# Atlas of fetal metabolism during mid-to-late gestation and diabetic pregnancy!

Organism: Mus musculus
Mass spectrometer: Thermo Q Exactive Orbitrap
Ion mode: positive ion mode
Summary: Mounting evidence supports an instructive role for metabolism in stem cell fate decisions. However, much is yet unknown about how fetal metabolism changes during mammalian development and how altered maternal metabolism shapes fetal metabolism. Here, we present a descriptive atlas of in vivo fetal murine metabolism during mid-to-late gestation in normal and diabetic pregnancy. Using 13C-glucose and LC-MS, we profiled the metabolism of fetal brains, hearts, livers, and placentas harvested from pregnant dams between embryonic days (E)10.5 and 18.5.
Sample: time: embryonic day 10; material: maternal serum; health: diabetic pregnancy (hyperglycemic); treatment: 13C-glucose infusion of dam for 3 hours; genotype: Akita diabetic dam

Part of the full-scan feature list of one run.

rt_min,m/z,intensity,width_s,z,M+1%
6.71,313.9819,1.3e5,13,-,-
6.71,193.0941,9.8e4,80,-,-
6.71,400.2425,7.9e4,138,-,-
6.71,240.1413,6.7e4,44,-,-
6.71,322.1054,6.5e4,16,-,-
6.71,318.9375,6.0e4,16,-,-
6.71,186.0616,5.9e4,13,-,-
6.71,211.0877,5.7e4,22,-,-
6.71,315.0786,5.6e4,28,-,-
6.71,216.0622,5.5e4,16,-,-
6.71,287.1424,5.5e4,19,-,-
6.71,435.0773,4.9e4,19,-,-
6.71,759.0107,4.6e4,16,-,-
6.71,210.0611,4.3e4,13,-,-
6.71,220.0808,4.0e4,32,-,-
6.71,716.0222,3.9e4,16,-,-
6.71,263.1105,3.7e4,13,-,-
6.71,238.0912,3.2e4,26,-,-
6.71,251.0686,3.2e4,13,-,-
6.71,671.1745,3.2e4,22,-,-
6.71,228.1950,2.9e4,51,-,-
6.71,351.1569,2.7e4,13,-,-
6.71,761.0075,2.7e4,13,-,-
6.71,190.0492,2.4e4,35,-,-
6.71,262.1014,1.8e4,13,-,-
6.76,122.0268,2.2e5,43,-,-
6.76,256.1016,1.8e5,19,1,19
6.76,200.1119,1.8e5,19,-,-
6.76,176.1276,1.2e5,22,-,-
6.76,198.0858,1.1e5,19,-,-
6.76,248.1118,8.6e4,19,-,-
6.76,102.1278,6.0e4,55,-,-
6.76,124.8971,5.9e4,16,-,-
6.76,126.8950,4.7e4,16,-,-
6.76,757.0141,4.6e4,16,-,-
6.76,272.1328,4.2e4,13,-,-
6.76,755.0169,3.4e4,16,-,-
6.76,140.8708,2.8e4,16,-,-
6.76,383.2021,2.6e4,19,-,-
6.76,142.0858,2.5e4,77,-,-
